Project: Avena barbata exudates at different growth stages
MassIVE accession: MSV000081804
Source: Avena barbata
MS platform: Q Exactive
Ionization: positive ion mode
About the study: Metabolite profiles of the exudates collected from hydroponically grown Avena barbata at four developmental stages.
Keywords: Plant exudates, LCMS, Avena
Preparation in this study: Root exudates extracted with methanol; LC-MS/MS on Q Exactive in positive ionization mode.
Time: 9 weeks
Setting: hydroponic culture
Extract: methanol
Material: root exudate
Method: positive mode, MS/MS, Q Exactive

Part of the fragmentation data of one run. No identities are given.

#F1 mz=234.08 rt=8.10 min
LARGE [over 40%]: m/z 144.9936	234.0779
MEDIUM [10 to 40%]: m/z 112.0740	217.1079

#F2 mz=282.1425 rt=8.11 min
LARGE [over 40%]: m/z 282.1436
MEDIUM [10 to 40%]: m/z 114.9621	211.1061
SMALL [up to 10%]: m/z 112.0377	150.0533	171.0247	193.0961	212.8686	227.0876	260.0428	277.0081

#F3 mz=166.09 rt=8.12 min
LARGE [over 40%]: m/z 120.0815	142.0355
MEDIUM [10 to 40%]: m/z 119.0197	143.0366	144.0327	160.0460
SMALL [up to 10%]: m/z 120.0204	121.0174	121.0849	124.0252	131.0500	137.0299	161.0475	162.0442	166.0867

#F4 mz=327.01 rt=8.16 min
LARGE [over 40%]: m/z 98.9851	174.9929
MEDIUM [10 to 40%]: m/z 251.0009
SMALL [up to 10%]: m/z 213.1240	327.0099

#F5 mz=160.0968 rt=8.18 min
LARGE [over 40%]: m/z 160.0975
MEDIUM [10 to 40%]: m/z 70.0662	114.0921
SMALL [up to 10%]: m/z 72.0818	88.0766	114.0559	115.0955	142.0868

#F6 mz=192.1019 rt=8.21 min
LARGE [over 40%]: m/z 192.1027
MEDIUM [10 to 40%]: m/z 133.0654	145.0654	162.0920
SMALL [up to 10%]: m/z 59.0503	98.0609	107.0500	121.0292	131.0495	134.0690	146.0689	147.0811	157.0655	161.0845	162.1130	174.0921	175.0759

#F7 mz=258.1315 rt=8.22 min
LARGE [over 40%]: m/z 171.0634	258.1322
MEDIUM [10 to 40%]: m/z 155.0684
SMALL [up to 10%]: m/z 172.0669

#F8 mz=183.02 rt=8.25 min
LARGE [over 40%]: m/z 121.0059
MEDIUM [10 to 40%]: m/z 63.0274	85.0294
SMALL [up to 10%]: m/z 57.0348	122.0092

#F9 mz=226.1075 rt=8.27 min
LARGE [over 40%]: m/z 60.0455
MEDIUM [10 to 40%]: m/z 90.0558	226.1080
SMALL [up to 10%]: m/z 56.0507	107.0499	147.0446	190.0868	208.0968

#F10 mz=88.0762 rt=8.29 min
LARGE [over 40%]: m/z 88.0766
MEDIUM [10 to 40%]: m/z 70.0662	72.0818
SMALL [up to 10%]: m/z 72.0454

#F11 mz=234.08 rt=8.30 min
LARGE [over 40%]: m/z 144.9935	234.0775
MEDIUM [10 to 40%]: m/z 112.0740
SMALL [up to 10%]: m/z 86.0972	88.0223	173.0817	174.0766	217.1082

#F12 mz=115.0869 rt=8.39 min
LARGE [over 40%]: m/z 115.0874
MEDIUM [10 to 40%]: m/z 70.0662	88.0766	97.0769	98.0610
SMALL [up to 10%]: m/z 59.0616	68.0506	69.0709	71.0502	71.0615	79.0552	80.0505	96.0818	99.0643

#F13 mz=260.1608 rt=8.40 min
LARGE [over 40%]: m/z 86.0974	147.0770	242.1508	243.1345	260.1615
MEDIUM [10 to 40%]: m/z 130.0505	132.1025	197.1293
SMALL [up to 10%]: m/z 83.0614	84.0455	101.0717	129.0667	131.1185	143.1185	148.0810	196.1448	225.1244	244.1382

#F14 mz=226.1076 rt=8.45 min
LARGE [over 40%]: m/z 60.0455
MEDIUM [10 to 40%]: m/z 90.0558	226.1080
SMALL [up to 10%]: m/z 56.0506	84.0817	96.0065	107.0498	147.0447	182.0575	190.0870	208.0971	210.0530

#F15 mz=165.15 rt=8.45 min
LARGE [over 40%]: m/z 88.1068	142.0355	148.1276
MEDIUM [10 to 40%]: m/z 119.0196	120.0815	143.0367	160.0461
SMALL [up to 10%]: m/z 87.1004	101.0091	120.0207	121.9760	124.0250	133.1277	137.0301	149.1310	161.0475

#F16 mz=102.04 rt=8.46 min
LARGE [over 40%]: m/z 74.0070	102.0381
SMALL [up to 10%]: m/z 56.0506	74.0611

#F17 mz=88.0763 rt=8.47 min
LARGE [over 40%]: m/z 88.0767
MEDIUM [10 to 40%]: m/z 70.0662	72.0818
SMALL [up to 10%]: m/z 71.0695	72.0455

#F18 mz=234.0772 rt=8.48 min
LARGE [over 40%]: m/z 144.9936	234.0780
MEDIUM [10 to 40%]: m/z 112.0741
SMALL [up to 10%]: m/z 145.9973	217.1079

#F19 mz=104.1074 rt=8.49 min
LARGE [over 40%]: m/z 104.1078
MEDIUM [10 to 40%]: m/z 60.0819	61.0118
SMALL [up to 10%]: m/z 56.0506	58.0662	70.0661	76.0027	88.0765

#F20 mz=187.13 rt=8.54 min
LARGE [over 40%]: m/z 146.0607	187.1269
MEDIUM [10 to 40%]: m/z 88.0225	144.0814
SMALL [up to 10%]: m/z 83.0866	104.9931	118.0660	170.0605

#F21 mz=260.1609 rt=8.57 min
LARGE [over 40%]: m/z 86.0975	147.0771	242.1509	243.1346	260.1617
MEDIUM [10 to 40%]: m/z 84.0454	130.0506	132.1026	197.1293
SMALL [up to 10%]: m/z 83.0614	101.0718	129.0667	148.0809	196.1453	198.1330	220.0446	225.1252	244.1380

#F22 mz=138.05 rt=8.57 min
LARGE [over 40%]: m/z 138.0535
SMALL [up to 10%]: m/z 98.9853	110.0721

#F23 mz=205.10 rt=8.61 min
LARGE [over 40%]: m/z 188.0714
MEDIUM [10 to 40%]: m/z 146.0606	149.0240	163.9691	181.9796
SMALL [up to 10%]: m/z 116.0536	119.9794	142.0356	144.0814	159.0922	189.0750	205.0993

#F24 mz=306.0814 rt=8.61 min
LARGE [over 40%]: m/z 174.0394	306.0818
MEDIUM [10 to 40%]: m/z 219.1753
SMALL [up to 10%]: m/z 173.1293	175.0441	201.1242

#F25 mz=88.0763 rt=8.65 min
LARGE [over 40%]: m/z 88.0767
MEDIUM [10 to 40%]: m/z 70.0662	72.0819
SMALL [up to 10%]: m/z 72.0455

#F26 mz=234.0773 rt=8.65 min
LARGE [over 40%]: m/z 144.9936	234.0780
MEDIUM [10 to 40%]: m/z 112.0741

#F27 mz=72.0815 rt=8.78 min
LARGE [over 40%]: m/z 55.0554	72.0818
MEDIUM [10 to 40%]: m/z 57.0584
SMALL [up to 10%]: m/z 56.0506	56.0587

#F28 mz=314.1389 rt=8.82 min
LARGE [over 40%]: m/z 291.1237
MEDIUM [10 to 40%]: m/z 91.0551	149.0239	273.1129
SMALL [up to 10%]: m/z 92.0583	118.0869	192.0550	210.0657	292.1267	309.1341

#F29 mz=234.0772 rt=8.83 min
LARGE [over 40%]: m/z 144.9935	234.0780
MEDIUM [10 to 40%]: m/z 112.0740
SMALL [up to 10%]: m/z 72.0819	145.9972	163.0037	217.1078

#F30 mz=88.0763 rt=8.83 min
LARGE [over 40%]: m/z 88.0766
MEDIUM [10 to 40%]: m/z 70.0662	72.0818
SMALL [up to 10%]: m/z 72.0454

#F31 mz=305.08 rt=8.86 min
LARGE [over 40%]: m/z 174.0393
SMALL [up to 10%]: m/z 111.1175	113.0601	162.0507	173.1290	175.0717	201.1245	219.1755

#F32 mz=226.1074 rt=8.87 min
LARGE [over 40%]: m/z 60.0455	226.1082
MEDIUM [10 to 40%]: m/z 90.0558
SMALL [up to 10%]: m/z 56.0505	72.0455	74.0609	107.0499	147.0446	190.0871	208.0975

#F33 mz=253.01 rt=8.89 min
LARGE [over 40%]: m/z 171.0094	230.0465	253.0126
MEDIUM [10 to 40%]: m/z 72.0818	98.9851	189.0202	212.0355
SMALL [up to 10%]: m/z 59.0501	69.0347	80.9650	81.0433	116.9619	127.0198	136.0764	143.0146	161.0258	162.9651	174.9917	197.1172	211.1061	212.8738	231.0504

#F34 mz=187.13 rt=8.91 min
LARGE [over 40%]: m/z 88.0225	187.1269
MEDIUM [10 to 40%]: m/z 83.0865	104.9931	146.0605
SMALL [up to 10%]: m/z 105.0487	109.1020	130.9388	142.0691	144.0813	170.1184

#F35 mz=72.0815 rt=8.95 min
LARGE [over 40%]: m/z 55.0553	72.0818
MEDIUM [10 to 40%]: m/z 57.0584
SMALL [up to 10%]: m/z 53.0397	56.0506

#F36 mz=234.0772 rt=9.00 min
LARGE [over 40%]: m/z 144.9935	234.0780
MEDIUM [10 to 40%]: m/z 112.0740
SMALL [up to 10%]: m/z 163.0045	217.1078

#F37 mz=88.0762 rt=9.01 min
LARGE [over 40%]: m/z 88.0766
MEDIUM [10 to 40%]: m/z 70.0662	72.0818
SMALL [up to 10%]: m/z 72.0454

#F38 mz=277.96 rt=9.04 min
LARGE [over 40%]: m/z 104.9931
MEDIUM [10 to 40%]: m/z 149.0238
SMALL [up to 10%]: m/z 57.0709	70.0661	147.0770	157.0501	238.0369	256.0478

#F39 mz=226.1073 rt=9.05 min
LARGE [over 40%]: m/z 60.0455
MEDIUM [10 to 40%]: m/z 90.0558	226.1084
SMALL [up to 10%]: m/z 56.0507	72.0455	107.0500	114.9622	128.0327	142.0361	147.0449	179.0408	190.0878	191.0721	208.0985

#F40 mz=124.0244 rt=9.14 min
LARGE [over 40%]: m/z 119.0196
MEDIUM [10 to 40%]: m/z 101.0092
SMALL [up to 10%]: m/z 111.0213	120.0204

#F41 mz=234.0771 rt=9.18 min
LARGE [over 40%]: m/z 144.9935	234.0779
MEDIUM [10 to 40%]: m/z 112.0740
SMALL [up to 10%]: m/z 145.9960	217.1079

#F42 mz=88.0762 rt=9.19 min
LARGE [over 40%]: m/z 72.0818	88.0766
MEDIUM [10 to 40%]: m/z 70.0662
SMALL [up to 10%]: m/z 72.0454

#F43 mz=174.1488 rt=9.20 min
LARGE [over 40%]: m/z 72.0818	156.1390	174.1495
SMALL [up to 10%]: m/z 55.0554	69.0710	81.0709	88.0223	97.1019	121.1019	130.0321	130.0400	130.0504	132.0447	139.1120	149.9724	157.1426	158.0603

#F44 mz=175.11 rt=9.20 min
LARGE [over 40%]: m/z 72.0818	156.1389
SMALL [up to 10%]: m/z 55.0553	69.0709	73.0851	88.0224	98.9847	129.1049	130.0327	130.0504	132.0370	132.0450	157.1422	158.0608	158.0810	175.1081

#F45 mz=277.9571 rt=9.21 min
LARGE [over 40%]: m/z 104.9931
MEDIUM [10 to 40%]: m/z 149.0239	157.0500	260.1072	261.0905
SMALL [up to 10%]: m/z 57.0709	150.0589	167.0822	213.0875

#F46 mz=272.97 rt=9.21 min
LARGE [over 40%]: m/z 272.9708
MEDIUM [10 to 40%]: m/z 116.0713	116.9867	214.0912
SMALL [up to 10%]: m/z 98.9763	127.0864	129.1026	134.9966	155.0825	213.1009	231.0306	246.0033

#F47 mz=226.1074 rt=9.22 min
LARGE [over 40%]: m/z 60.0455
MEDIUM [10 to 40%]: m/z 90.0559	226.1085
SMALL [up to 10%]: m/z 56.0506	72.0457	107.0500	114.9622	147.0443	190.0868	208.0975

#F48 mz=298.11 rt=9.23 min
LARGE [over 40%]: m/z 136.0623	274.9759
MEDIUM [10 to 40%]: m/z 187.0016	256.9654	292.9868
SMALL [up to 10%]: m/z 98.9763	130.9391	243.0643	275.9370	275.9788	293.9520

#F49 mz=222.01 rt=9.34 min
LARGE [over 40%]: m/z 98.9762	116.9866	134.9970	140.0024	158.0131
MEDIUM [10 to 40%]: m/z 176.0242	180.9790	198.9896
SMALL [up to 10%]: m/z 85.0658	149.0238	153.0076	175.0873	177.0545	177.1142	203.0824

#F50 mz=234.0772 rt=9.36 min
LARGE [over 40%]: m/z 144.9935	234.0779
MEDIUM [10 to 40%]: m/z 112.0740
SMALL [up to 10%]: m/z 86.0609	145.9962	198.0764	217.1075

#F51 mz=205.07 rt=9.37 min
LARGE [over 40%]: m/z 72.0818
MEDIUM [10 to 40%]: m/z 163.9691	205.0691
SMALL [up to 10%]: m/z 55.0553	73.0851	90.0557	106.0507	119.9792	142.0356	149.0240	170.0819	181.9796	188.0716	188.0925
